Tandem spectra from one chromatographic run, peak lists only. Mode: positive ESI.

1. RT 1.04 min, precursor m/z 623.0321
strong (>30%): 477.9887 540.0062 623.0317
medium (5-30%): 331.9504 393.9699 413.9768 415.9726 455.9856 475.9945 558.0161

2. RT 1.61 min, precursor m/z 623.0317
strong (>30%): 477.9881 540.0056 558.0171 623.0308
medium (5-30%): 331.9529 393.9695 413.9757 415.9716 455.9869 475.9926

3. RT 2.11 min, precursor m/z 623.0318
strong (>30%): 477.9889 540.0055 558.0164 623.0316
medium (5-30%): 331.9519 393.9700 413.9766 415.9712 455.9865 475.9933

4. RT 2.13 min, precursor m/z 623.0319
strong (>30%): 477.9900 540.0060 558.0167 623.0302
medium (5-30%): 331.9528 393.9715 413.9774 415.9709 455.9862 475.9922

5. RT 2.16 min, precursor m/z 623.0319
strong (>30%): 477.9884 540.0059 558.0156 623.0313
medium (5-30%): 331.9526 393.9703 413.9756 415.9706 455.9865 475.9939

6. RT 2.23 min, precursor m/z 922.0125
strong (>30%): 922.0133
medium (5-30%): 301.0738
weak (<5%): 302.0450 339.2015 419.1802 569.3238 677.9820 739.5958 770.0534 790.0108

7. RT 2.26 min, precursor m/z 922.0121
strong (>30%): 301.0733 922.0120
medium (5-30%): 302.0791
weak (<5%): 226.0251 303.0612 519.1772 603.4688 622.0134 789.9786 790.0120

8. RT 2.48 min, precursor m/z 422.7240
strong (>30%): 129.1041 199.1076 213.0872 227.1041 258.1464 328.1518 376.2161
medium (5-30%): 213.1220 230.1151 257.1616

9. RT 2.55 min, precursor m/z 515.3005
strong (>30%): 129.1000 171.1125 199.1806 229.1190 230.1171
medium (5-30%): 185.1664 199.1054 200.1400 201.1264 228.1377

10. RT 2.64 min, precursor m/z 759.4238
strong (>30%): 533.2551
medium (5-30%): 171.1118 189.0862 199.1078 268.1315 286.1422 335.1589 387.1913 436.2068 534.2606

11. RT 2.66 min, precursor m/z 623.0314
strong (>30%): 477.9891 540.0054 558.0170 623.0318
medium (5-30%): 331.9530 393.9695 413.9753 415.9722 455.9856 475.9932

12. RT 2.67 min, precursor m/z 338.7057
strong (>30%): 129.1025 228.1700
medium (5-30%): 110.0753 158.0997 181.0981 183.1485 197.1633 203.1225 238.1536 256.1651

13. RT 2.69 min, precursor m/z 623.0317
strong (>30%): 477.9892 540.0062 623.0327
medium (5-30%): 331.9521 393.9701 413.9767 415.9734 455.9882 475.9938 558.0173

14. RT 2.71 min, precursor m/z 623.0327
strong (>30%): 477.9882 540.0063 558.0168 623.0330
medium (5-30%): 331.9532 393.9714 413.9781 415.9723 455.9871 475.9947

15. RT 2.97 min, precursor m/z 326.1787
strong (>30%): 120.0808 132.0824 146.0614 159.0907 170.0595 188.0712
medium (5-30%): 130.0675 137.1066 142.0640 171.0715

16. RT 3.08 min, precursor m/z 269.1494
strong (>30%): 137.1067 209.0948
medium (5-30%): 111.0941 138.1100 139.0866 139.1223 151.1252 225.0973
weak (<5%): 130.0674 155.1401

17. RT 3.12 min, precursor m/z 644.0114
strong (>30%): 203.1028 215.1380 311.1707
medium (5-30%): 143.1188 197.1606 215.1027 216.1467 297.1553 328.1884 329.1798

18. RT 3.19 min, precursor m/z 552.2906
strong (>30%): 120.0795 187.1047 215.1013 319.1622 377.1427 432.2450 529.3015
medium (5-30%): 169.1008 235.1051 262.1141

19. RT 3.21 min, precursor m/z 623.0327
strong (>30%): 477.9884 540.0062 558.0168 623.0319
medium (5-30%): 331.9529 393.9700 413.9762 415.9709 455.9863 475.9937

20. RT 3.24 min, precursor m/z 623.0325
strong (>30%): 477.9898 540.0060 558.0174 623.0320
medium (5-30%): 393.9703 413.9749 415.9708 455.9879 475.9926 541.0084

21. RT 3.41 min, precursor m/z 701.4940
strong (>30%): 701.4936

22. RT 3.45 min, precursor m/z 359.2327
strong (>30%): 359.2335
medium (5-30%): 149.1081 187.1208 254.2161 272.1669 283.1363 293.6843 294.1835 350.2245 351.2237

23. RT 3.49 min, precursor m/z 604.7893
strong (>30%): 302.1487
medium (5-30%): 188.0718 205.0969 303.1535 512.2117 513.2061
weak (<5%): 380.1552 415.1909 415.2313 440.2199

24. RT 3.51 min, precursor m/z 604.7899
strong (>30%): 302.1492
medium (5-30%): 188.0707 205.0994 283.1416 303.1523 440.2299 512.2062
weak (<5%): 263.1355 397.1773 415.2259

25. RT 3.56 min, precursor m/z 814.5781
strong (>30%): 814.5775
weak (<5%): 793.5908

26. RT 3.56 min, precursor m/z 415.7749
strong (>30%): 415.7777
medium (5-30%): 96.0813 137.1047 185.1290 293.6873 294.1850 296.2223 302.1498 396.2858 414.2436

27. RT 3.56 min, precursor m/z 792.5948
strong (>30%): 792.5958
medium (5-30%): 209.1678 322.2475 435.3223 548.4197 661.4966 729.9471 774.5862 775.5803
weak (<5%): 171.1454

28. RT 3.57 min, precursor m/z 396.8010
strong (>30%): 114.0917 209.1655
medium (5-30%): 113.1075 115.0946 226.1918 227.1782 228.1593 322.2492 339.2763 341.2419

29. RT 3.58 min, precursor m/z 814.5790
strong (>30%): 814.5815
weak (<5%): 95.0630 211.1485 213.0833 262.1898 302.1502 459.1938 622.0171 692.0529 713.9631

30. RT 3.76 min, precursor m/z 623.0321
strong (>30%): 477.9883 540.0071 558.0188 623.0317
medium (5-30%): 331.9552 393.9699 413.9767 415.9727 455.9875 475.9957

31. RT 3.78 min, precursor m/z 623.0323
strong (>30%): 477.9880 540.0056 558.0158 623.0312
medium (5-30%): 331.9518 393.9697 413.9754 415.9722 455.9862 475.9914

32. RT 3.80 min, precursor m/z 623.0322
strong (>30%): 477.9897 540.0065 558.0162 623.0328
medium (5-30%): 331.9520 393.9691 413.9739 415.9727 455.9883 475.9944

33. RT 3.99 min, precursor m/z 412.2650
strong (>30%): 350.2655 412.2638
medium (5-30%): 120.0679 142.0507 260.1158 311.2255 351.2615 354.1841 356.2149 384.2083

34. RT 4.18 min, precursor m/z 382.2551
strong (>30%): 291.2430 309.2537 380.2890 382.2553
medium (5-30%): 198.0982 290.2651 292.2210 293.2509 311.2219 318.2887

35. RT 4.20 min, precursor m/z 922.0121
strong (>30%): 922.0162
medium (5-30%): 398.2552 544.3086 545.3144
weak (<5%): 211.1340 597.3072 644.0217 741.3615 790.0598 860.5082

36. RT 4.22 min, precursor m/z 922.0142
strong (>30%): 544.3074 922.0132
medium (5-30%): 342.2679 398.2499 516.2527 545.3124
weak (<5%): 398.2031 516.1876 546.3134 790.0196

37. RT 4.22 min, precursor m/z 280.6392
strong (>30%): 174.0092 192.0183 210.0277
medium (5-30%): 98.9740 133.0775 168.0205 174.0419 234.0249 256.0810 270.0999

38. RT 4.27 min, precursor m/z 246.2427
strong (>30%): 246.2407
medium (5-30%): 106.0856 124.0873 128.1056 157.0833 175.0816 180.1568 202.2142 228.2307 229.2382

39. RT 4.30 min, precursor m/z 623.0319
strong (>30%): 477.9887 540.0056 558.0161 623.0314
medium (5-30%): 331.9530 393.9696 413.9755 415.9723 455.9870 475.9930

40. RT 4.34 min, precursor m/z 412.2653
strong (>30%): 311.2154 350.2658 412.2646
medium (5-30%): 142.0435 293.2087 305.2609 348.3010 351.2728 394.2552 410.3078

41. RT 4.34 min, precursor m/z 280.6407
strong (>30%): 174.0070 192.0158 210.0272 222.0318
medium (5-30%): 177.0070 204.0198 240.0349 254.1476 256.0856 270.1368

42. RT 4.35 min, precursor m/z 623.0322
strong (>30%): 477.9911 540.0073 558.0175 623.0333
medium (5-30%): 331.9546 393.9720 413.9781 415.9720 455.9882 475.9943

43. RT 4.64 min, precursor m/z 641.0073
strong (>30%): 602.0221
medium (5-30%): 185.0304 305.1234 370.2975 389.0634 426.2431 533.2625 539.9989 601.9537 622.0317

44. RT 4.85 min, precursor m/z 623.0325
strong (>30%): 477.9893 540.0055 558.0165 623.0321
medium (5-30%): 331.9527 393.9712 413.9770 415.9713 455.9862 475.9932

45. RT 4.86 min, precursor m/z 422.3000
strong (>30%): 303.2419
medium (5-30%): 120.0664 275.2477 304.2444 321.2520 360.2987 422.3007
weak (<5%): 163.1233 165.1413 322.2593

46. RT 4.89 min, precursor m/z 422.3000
strong (>30%): 303.2422
medium (5-30%): 120.0685 275.2446 304.2447 321.2531 360.2977 422.3004
weak (<5%): 149.1058 303.1809 361.3043

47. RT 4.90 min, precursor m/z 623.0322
strong (>30%): 477.9891 540.0066 558.0157 623.0330
medium (5-30%): 393.9691 413.9764 415.9709 455.9879 475.9940 541.0109

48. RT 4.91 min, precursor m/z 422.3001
strong (>30%): 303.2411
medium (5-30%): 275.2560 304.2455 321.2516 360.2968 422.2987
weak (<5%): 147.0962 163.1271 239.0869 267.0551

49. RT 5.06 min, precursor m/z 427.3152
strong (>30%): 308.2560 427.3153
medium (5-30%): 240.9056 290.2476 309.2611 326.2657 347.3091 365.3177 409.3044 410.3039

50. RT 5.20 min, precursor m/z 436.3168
strong (>30%): 317.2573
medium (5-30%): 120.0659 289.2617 318.2601 335.2673 374.3141 436.3138
weak (<5%): 319.2667 336.2716 418.3011

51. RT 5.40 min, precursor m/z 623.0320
strong (>30%): 477.9889 540.0076 558.0163 623.0330
medium (5-30%): 331.9525 393.9691 413.9756 415.9711 455.9874 475.9940

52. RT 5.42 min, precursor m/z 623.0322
strong (>30%): 477.9891 540.0065 558.0179 623.0316
medium (5-30%): 331.9538 393.9703 413.9760 455.9870 475.9943 541.0082

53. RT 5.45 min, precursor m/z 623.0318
strong (>30%): 477.9883 540.0046 558.0155 623.0306
medium (5-30%): 331.9514 393.9689 413.9743 415.9703 455.9857 475.9912

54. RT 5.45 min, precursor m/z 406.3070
strong (>30%): 317.2574
medium (5-30%): 318.2610 335.2644 406.3054
weak (<5%): 122.1015 155.0918 162.1218 164.1281 257.0629 388.0255

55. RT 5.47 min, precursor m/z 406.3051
strong (>30%): 317.2579 406.3055
medium (5-30%): 316.2720 318.2625 335.2659
weak (<5%): 150.1112 289.2621 317.1960 319.2621 336.2739

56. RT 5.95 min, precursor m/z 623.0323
strong (>30%): 477.9885 540.0059 558.0161 623.0328
medium (5-30%): 393.9688 413.9761 415.9709 455.9872 475.9932 541.0096

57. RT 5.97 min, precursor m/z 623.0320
strong (>30%): 477.9894 540.0046 558.0160 623.0325
medium (5-30%): 331.9507 393.9698 413.9737 415.9726 455.9875 475.9929

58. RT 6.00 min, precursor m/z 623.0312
strong (>30%): 477.9891 540.0060 558.0150 623.0317
medium (5-30%): 331.9530 393.9698 413.9786 415.9711 455.9871 475.9938

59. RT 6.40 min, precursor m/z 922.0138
strong (>30%): 301.1407 922.0165
medium (5-30%): 644.0256
weak (<5%): 245.0569 257.2090 262.9134 302.1455 342.2625 639.9561 760.4288

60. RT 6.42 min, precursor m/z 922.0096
strong (>30%): 301.1387 922.0139
medium (5-30%): 644.0074
weak (<5%): 155.0794 297.8343 347.0675 556.7733 617.0117

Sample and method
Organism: Bacillus subtilis
Acquired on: maXis
Run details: genotype: morphotype S; strain: EA-CB0015
Study: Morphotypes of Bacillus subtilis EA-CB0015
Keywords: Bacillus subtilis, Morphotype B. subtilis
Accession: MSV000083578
